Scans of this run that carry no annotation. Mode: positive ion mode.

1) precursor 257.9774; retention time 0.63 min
(80.9480, 22)
(82.9450, 3)
(84.0808, 4)
(84.9599, 22)
(90.9765, 6)
(102.9706, 5)
(104.1070, 7)
(108.8950, 3)
(120.0031, 23)
(157.9816, 4)
(188.9569, 4)
(190.0497, 15)
(199.9907, 100)
(200.0410, 7)
(200.8798, 3)
(201.1453, 4)
(211.9535, 9)
(216.9507, 44)
(217.0686, 15)
(234.9614, 56)

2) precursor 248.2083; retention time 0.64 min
(80.9481, 71)
(82.9452, 10)
(84.9599, 4)
(85.8732, 4)
(98.9840, 10)
(110.9610, 3)
(120.0032, 31)
(123.0329, 3)
(130.9773, 6)
(133.0608, 4)
(190.0510, 100)
(211.9846, 5)
(224.9321, 9)

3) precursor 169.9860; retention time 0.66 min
(105.9959, 3)
(108.9954, 3)
(109.0760, 3)
(110.0681, 3)
(124.0062, 24)
(124.0870, 11)
(128.0187, 4)
(128.0711, 3)
(129.0212, 5)
(138.0221, 11)
(146.9819, 6)
(151.9382, 5)
(152.0385, 32)
(153.0456, 100)
(169.9859, 99)

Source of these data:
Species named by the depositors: Coral
Mass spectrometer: Q Exactive
Project: Coral Organelles
